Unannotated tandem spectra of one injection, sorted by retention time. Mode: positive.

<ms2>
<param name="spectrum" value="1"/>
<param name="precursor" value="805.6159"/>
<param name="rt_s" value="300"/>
<mz>437.3240 438.3267 437.2819 401.3029 391.2822 439.2769 438.2852 402.3053 439.3295 221.1514</mz>
<i>100.0 27.8 24.6 18.6 6.6 6.5 6.3 4.6 3.9 2.1</i>
</ms2>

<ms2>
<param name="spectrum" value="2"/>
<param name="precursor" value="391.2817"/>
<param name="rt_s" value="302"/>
<mz>391.2834 312.3246 355.2653 221.1514 193.1176 255.1225</mz>
<i>100.0 17.1 10.9 9.9 5.9 5.8</i>
</ms2>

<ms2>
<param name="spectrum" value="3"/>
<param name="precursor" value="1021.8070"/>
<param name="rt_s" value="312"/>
<mz>639.4599 563.3549 640.4606 564.3586 475.4231 413.2645 565.3681 355.2632 641.4587 551.3542 552.3586 594.4518 449.2870 451.3427 479.3694 476.4284 453.4426 637.4429 356.2630 523.3574 523.3291 642.4664 405.3005 491.3369 595.4540 419.3157 452.3478 396.2889 639.3676 641.3946 414.2672 427.2769 483.2574</mz>
<i>100.0 69.5 39.1 36.4 10.6 10.5 10.4 9.8 8.8 8.3 6.4 6.3 4.4 4.3 4.1 4.1 4.1 3.8 3.4 3.3 2.8 2.8 2.6 2.6 2.5 2.5 2.3 2.3 2.2 2.2 2.1 2.1 2.0</i>
</ms2>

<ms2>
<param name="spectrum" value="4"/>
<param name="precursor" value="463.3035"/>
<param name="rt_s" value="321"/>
<mz>463.3035 265.1415 335.2195 266.1449 336.2236 149.1329 167.1422 461.3258 245.2257 263.2363</mz>
<i>100.0 36.4 14.0 5.3 3.4 2.6 1.4 1.2 1.1 1.0</i>
</ms2>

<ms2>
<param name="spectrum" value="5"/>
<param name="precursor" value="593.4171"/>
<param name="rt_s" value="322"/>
<mz>593.4177 395.2556 396.2588 323.2556 397.2625 461.3623 353.1951 281.2089</mz>
<i>100.0 41.7 10.8 2.2 1.8 1.6 1.5 1.0</i>
</ms2>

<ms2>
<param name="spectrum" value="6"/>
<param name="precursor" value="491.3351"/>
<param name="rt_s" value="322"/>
<mz>491.3365 335.2192 293.1715 377.2686 323.2567 489.3624 294.1771 336.2240 296.2239 153.1277 223.1297 324.2556 295.1879 147.1171 321.2378 488.3640 149.1309 161.1292 163.0758 378.2692 239.1608 159.1168 489.3191 235.1291 231.1092 305.2563 191.1606</mz>
<i>100.0 19.7 13.3 10.8 9.7 5.4 4.1 3.6 3.4 3.2 2.8 2.8 2.6 2.5 2.4 2.4 2.1 2.1 2.0 1.9 1.9 1.8 1.7 1.7 1.4 1.4 1.4</i>
</ms2>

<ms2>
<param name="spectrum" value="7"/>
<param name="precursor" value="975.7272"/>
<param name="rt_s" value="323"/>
<mz>593.4183 594.4210 355.2628 505.3821 537.3795 339.3275 491.3367 595.4240 356.2655 506.3907 493.3870 340.3292 265.2500 565.3679 463.3030 373.2726 283.2621 247.2406 507.3735 538.3750 492.3394 395.2570 625.4449 523.3566 593.3351 374.2740 596.4272 266.2535 509.3560 519.3976</mz>
<i>100.0 44.0 41.4 15.0 12.6 12.2 9.6 8.8 7.8 7.5 5.0 5.0 4.9 4.7 4.7 4.6 3.6 3.2 3.1 3.1 2.8 2.8 2.6 2.4 2.3 2.2 2.2 2.2 2.0 2.0</i>
</ms2>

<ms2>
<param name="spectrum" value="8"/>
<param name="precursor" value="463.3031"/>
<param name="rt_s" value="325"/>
<mz>463.3041 265.1407 335.2195 266.1449 460.3776 461.3662 461.3216 195.0975 246.1095 299.0569 149.1309 349.2006 161.0956 269.1385 192.1340 181.0830 423.3084 267.1610 167.1416 253.1443 325.1659</mz>
<i>100.0 38.0 14.2 8.9 7.3 7.2 6.6 2.6 2.6 2.5 2.3 2.1 2.1 2.1 1.9 1.8 1.8 1.8 1.7 1.7 1.7</i>
</ms2>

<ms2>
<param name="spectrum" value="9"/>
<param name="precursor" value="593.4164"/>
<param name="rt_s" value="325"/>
<mz>593.4179 395.2557 396.2598 323.2567 461.3603 353.1942 281.2080 397.2590 591.3965</mz>
<i>100.0 41.4 12.2 2.5 2.4 2.1 1.9 1.6 1.2</i>
</ms2>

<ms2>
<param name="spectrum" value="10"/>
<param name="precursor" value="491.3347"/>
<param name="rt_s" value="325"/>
<mz>491.3356 377.2663 231.1147 293.1728 489.3569 251.1247 235.1319 378.2714 159.1178 391.2817 177.1270 489.3137 488.3689 195.1387 321.2397 163.1477 149.1307 153.1298 181.1575 489.2820 233.1127 296.1922 149.0949 223.1243 294.2578 217.0871 335.2185 195.0932 221.1513 232.1194 180.1119 295.1842</mz>
<i>100.0 25.7 9.4 8.6 7.2 5.5 5.0 4.6 4.0 3.8 3.7 3.7 3.2 3.0 2.9 2.9 2.8 2.6 2.6 2.5 2.3 2.0 2.0 1.8 1.8 1.8 1.7 1.7 1.7 1.7 1.7 1.7</i>
</ms2>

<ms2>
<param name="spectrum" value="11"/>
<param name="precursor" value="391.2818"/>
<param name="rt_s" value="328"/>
<mz>391.2826 312.3268 207.0337 199.1498 223.0609 149.0219 299.0629 389.3035 208.0736 225.0486</mz>
<i>100.0 14.8 6.1 5.0 4.8 4.5 4.3 4.0 4.0 3.9</i>
</ms2>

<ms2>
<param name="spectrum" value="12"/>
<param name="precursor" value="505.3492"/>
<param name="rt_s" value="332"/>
<mz>505.3502 363.2485 307.1879 503.3691 335.2204 364.2586 391.2856 320.2180 221.1526 225.1431 323.2499 223.1339 502.3768 336.2245 392.2807 165.0961 303.2402 181.1570</mz>
<i>100.0 20.2 18.0 16.7 8.2 8.2 7.2 3.2 2.8 2.7 2.6 2.4 2.3 2.1 2.1 2.0 1.9 1.9</i>
</ms2>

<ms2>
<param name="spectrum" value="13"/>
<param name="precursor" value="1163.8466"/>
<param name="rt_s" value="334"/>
<mz>593.4156 594.4195 355.2620 373.2707 369.2804 595.4255 356.2635 357.2784 374.2769 370.2801 337.2523 387.2877 181.1581 199.1681 565.4124 725.4543 625.4438</mz>
<i>100.0 38.6 35.4 21.0 16.5 8.3 6.5 4.6 3.8 3.6 3.4 3.0 2.9 2.9 2.8 2.5 2.2</i>
</ms2>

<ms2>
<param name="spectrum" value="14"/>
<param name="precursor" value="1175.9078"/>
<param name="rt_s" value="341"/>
<mz>369.2790 370.2826 357.2772 387.2912 355.2617 337.2603 607.4186 605.4055 598.4434 677.4360 384.3264 319.2402 677.3969 213.1654 149.1311 595.4307 195.1720 338.2623 388.2972 597.4609</mz>
<i>100.0 27.9 18.9 14.6 11.1 8.2 5.3 5.0 4.8 4.8 4.5 4.0 3.2 3.1 3.1 3.1 3.0 3.0 2.9 2.8</i>
</ms2>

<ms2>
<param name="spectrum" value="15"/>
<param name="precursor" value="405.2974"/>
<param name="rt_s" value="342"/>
<mz>405.2986 363.2492</mz>
<i>100.0 11.8</i>
</ms2>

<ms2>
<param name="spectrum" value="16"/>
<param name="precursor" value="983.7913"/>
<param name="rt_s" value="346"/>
<mz>357.2787 195.1738 213.1848 358.2827 181.1583 177.1631 163.1476 199.1686 196.1774 339.2697 195.1368 411.3480 275.2005 178.1665 175.1480 375.3265 214.1878 215.1790 247.1695 161.1312 182.1623 359.2843 149.1313 221.1535 201.1634 189.1631 229.1941 393.3383 243.2112 157.1217</mz>
<i>100.0 50.5 30.3 24.2 20.0 19.9 14.1 11.8 7.3 5.1 4.2 4.0 4.0 3.8 3.8 3.8 3.4 3.1 3.1 2.9 2.8 2.8 2.5 2.5 2.3 2.2 2.2 2.2 2.2 2.1</i>
</ms2>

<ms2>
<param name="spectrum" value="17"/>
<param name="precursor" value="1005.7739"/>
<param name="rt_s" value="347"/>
<mz>595.4333 433.3288 596.4371 434.3332 597.4390 397.2713 398.2736</mz>
<i>100.0 49.4 40.8 13.9 8.2 7.6 2.4</i>
</ms2>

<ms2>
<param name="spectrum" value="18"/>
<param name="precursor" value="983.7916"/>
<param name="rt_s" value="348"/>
<mz>357.2788 195.1740 213.1846 358.2819 181.1582 177.1635 163.1472 199.1687 196.1780 275.1996 339.2677 214.1883 411.3474 375.3258 359.2867 175.1473 247.1689 215.1801 178.1664 243.2112 195.1385 149.1313 182.1615 393.3371 201.1630 189.1627 157.1221 161.1331</mz>
<i>100.0 49.1 31.4 27.0 22.2 19.1 12.2 11.6 7.1 5.1 4.7 4.5 4.2 4.1 3.9 3.1 3.1 2.9 2.8 2.8 2.6 2.6 2.5 2.5 2.5 2.3 2.1 2.1</i>
</ms2>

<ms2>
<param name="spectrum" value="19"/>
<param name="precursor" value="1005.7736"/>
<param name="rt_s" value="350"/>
<mz>595.4333 433.3284 596.4378 434.3319 597.4392 397.2706 421.3684 403.3568 398.2742 435.3338 181.1577</mz>
<i>100.0 54.5 39.9 13.9 8.2 7.9 6.4 4.9 2.4 2.2 2.0</i>
</ms2>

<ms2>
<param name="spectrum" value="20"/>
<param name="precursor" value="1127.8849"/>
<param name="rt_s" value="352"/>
<mz>357.2780 397.3107 398.3133 358.2812 355.2621 415.3181 337.2526 181.1586 653.4742 245.1500 221.1580 399.3198 654.4800 175.1498 356.2619 669.4506 339.2719 338.2552 595.4714 717.5029 181.1224 416.3250 207.1374 247.1693 163.1463 195.1403 289.2163 199.1713 167.1421 161.1315 319.2408 577.3765 265.2575 189.1633 373.2693 149.1293</mz>
<i>100.0 73.2 22.2 19.7 13.8 12.9 12.8 8.0 7.3 6.3 4.4 4.3 4.2 4.1 4.1 4.0 3.9 3.9 3.7 3.7 3.7 3.7 3.3 3.1 3.0 2.9 2.9 2.9 2.8 2.7 2.6 2.4 2.4 2.3 2.3 2.2</i>
</ms2>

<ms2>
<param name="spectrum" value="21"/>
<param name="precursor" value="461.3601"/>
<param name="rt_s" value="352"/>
<mz>461.3646 262.2139 266.2472 153.1288 299.0618 185.1508 223.0609 154.1295 149.1314 245.2278 240.2329 168.1429 150.1355 458.3585 309.2744 161.1338 179.0669 198.1806 229.1600 459.3565</mz>
<i>100.0 26.7 22.2 21.2 17.6 15.6 14.6 11.5 10.5 10.1 9.7 8.9 8.1 8.0 7.9 7.1 6.8 6.8 6.5 6.4</i>
</ms2>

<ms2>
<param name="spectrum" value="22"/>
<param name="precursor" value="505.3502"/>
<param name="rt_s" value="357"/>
<mz>505.3496 307.1882 335.2208 308.1927 503.4546 503.3688 336.2239 163.1478 309.1933 502.3784 345.2839 502.4539 183.0956 337.2274 155.0743</mz>
<i>100.0 35.2 15.3 8.1 2.7 2.7 2.4 1.6 1.5 0.9 0.9 0.9 0.8 0.8 0.7</i>
</ms2>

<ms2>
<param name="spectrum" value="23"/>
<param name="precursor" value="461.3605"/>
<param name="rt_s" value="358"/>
<mz>461.3618 240.2312 262.2111 459.3339 241.2326 147.1135 263.2185 266.2477 184.1713 458.3584 376.3228 299.0609</mz>
<i>100.0 18.9 10.6 4.6 3.6 3.2 2.7 2.5 2.0 2.0 1.8 1.7</i>
</ms2>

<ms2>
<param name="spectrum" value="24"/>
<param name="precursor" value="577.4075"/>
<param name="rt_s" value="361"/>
<mz>447.3449 577.4088 575.4211 433.3301 339.1790 448.3445 249.1822 341.2809 475.3797 465.3530 434.3286 325.1617 367.2470 163.1497 181.1563 225.1826 263.2042 323.2698 359.2953 295.1903 335.2227 235.1683 294.2563 281.2094 466.3568 253.1771 267.1910 254.2502 367.2086 407.2378 213.1600 419.3168 377.2656 177.1599 152.0673 191.1435</mz>
<i>100.0 95.3 65.3 45.6 44.2 17.3 15.7 10.1 9.7 9.4 8.6 8.6 7.5 7.2 6.8 6.8 6.8 6.4 6.2 5.7 5.1 5.0 4.7 4.7 4.7 4.5 4.4 4.2 4.2 4.2 4.1 4.1 4.0 3.8 3.6 3.6</i>
</ms2>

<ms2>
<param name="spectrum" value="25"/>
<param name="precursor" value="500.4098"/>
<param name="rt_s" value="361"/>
<mz>500.4091 318.2428 320.2602 321.2632 319.2442 181.1581 307.1908 163.1479 183.1710 302.2430 200.2012 244.2276 301.2153 335.2160 226.2170 419.3151 268.2639 282.2733 171.0993 189.1124 198.1780 497.3691 269.2692 266.2452 197.0777 254.1432 151.1471 165.1589 362.3161 181.0808 151.1123 164.1490</mz>
<i>100.0 38.4 35.3 10.5 9.4 5.7 5.4 5.2 4.5 3.3 2.7 2.4 2.1 2.1 2.0 1.8 1.8 1.7 1.6 1.5 1.5 1.5 1.5 1.5 1.4 1.4 1.3 1.3 1.3 1.3 1.3 1.2</i>
</ms2>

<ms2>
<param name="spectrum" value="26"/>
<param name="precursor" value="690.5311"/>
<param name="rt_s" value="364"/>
<mz>397.3104 398.3139 355.2638 337.2529 245.1538 415.3209 356.2668 319.2415 338.2547 399.3165 159.1155 227.1786 213.1645 227.1434 416.3269 246.1571 199.1471</mz>
<i>100.0 28.5 27.5 20.1 9.8 7.7 6.8 5.5 4.6 4.1 3.4 3.2 3.2 2.6 2.5 2.4 2.0</i>
</ms2>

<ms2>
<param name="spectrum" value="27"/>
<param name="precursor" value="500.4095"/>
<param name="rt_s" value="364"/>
<mz>500.4101 318.2437 320.2582 321.2634 319.2498 163.1460 307.1886 302.2451 181.1591 226.2166 419.3150 301.2157 183.1723 268.2635 244.2262 149.1317 336.3061 420.3176 335.2174 181.0829 161.1327 164.1488 303.2492 154.1321 167.1412 147.0804 255.1165 200.2011 253.1036 197.0778 171.1371 153.1300 246.2280 207.1012 282.2813 235.1311</mz>
<i>100.0 46.0 41.3 12.8 10.6 6.7 5.6 5.5 4.6 4.4 4.3 3.5 3.5 3.4 2.9 2.4 2.3 2.1 2.1 2.1 2.0 1.9 1.8 1.8 1.7 1.6 1.6 1.5 1.4 1.3 1.3 1.3 1.3 1.2 1.2 1.2</i>
</ms2>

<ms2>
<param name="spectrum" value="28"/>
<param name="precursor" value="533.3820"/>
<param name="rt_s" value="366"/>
<mz>531.4016 533.3821 335.2192 391.2801 489.3557 336.2231 490.3573 419.3148 361.3108 377.2641</mz>
<i>100.0 93.2 19.6 12.9 11.6 5.1 4.1 3.3 3.1 2.8</i>
</ms2>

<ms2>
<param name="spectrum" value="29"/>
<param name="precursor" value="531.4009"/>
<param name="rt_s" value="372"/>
<mz>531.3962 163.1482 417.3696 529.3779 489.3600 321.2393 181.1579 219.2115 254.2458 490.3643 211.0892 335.2194 147.1160 164.1516 165.0525 225.1838 333.2440 237.2212 173.1175 362.2665 195.1745 209.0754 153.0900 418.3735 155.0712 493.3860 149.1253 223.1664 529.4581</mz>
<i>100.0 8.1 7.4 7.4 6.8 5.1 4.8 4.4 3.9 3.4 3.3 3.2 3.1 3.1 3.1 3.0 2.9 2.7 2.7 2.7 2.6 2.4 2.3 2.3 2.3 2.2 2.2 2.2 2.2</i>
</ms2>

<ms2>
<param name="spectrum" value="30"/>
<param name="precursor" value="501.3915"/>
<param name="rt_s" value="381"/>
<mz>501.3909 303.2285 149.1327 304.2603 304.2316 198.1865 268.2639 199.1677 221.1528 212.1999 324.3295 302.2505 247.2471 163.1499 226.2149 305.2791 237.2215</mz>
<i>100.0 11.3 4.0 2.9 2.9 2.6 2.0 1.9 1.7 1.5 1.4 1.3 1.0 1.0 0.9 0.9 0.8</i>
</ms2>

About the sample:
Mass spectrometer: maXis
Preparation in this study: Chemically synthesized acyl ester mixtures; LC-MS/MS on Bruker maXis HD Q-ToF, Kinetex polar C18 column, water/acetonitrile with 0.1% formic acid gradient, positive mode.
Run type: standard
Material: synthetic acyl ester mixture with fatty acid C12:1
Method: LC-MS/MS, maXis Q-ToF, positive mode
Project: Synthetic mixtures of acyl esters
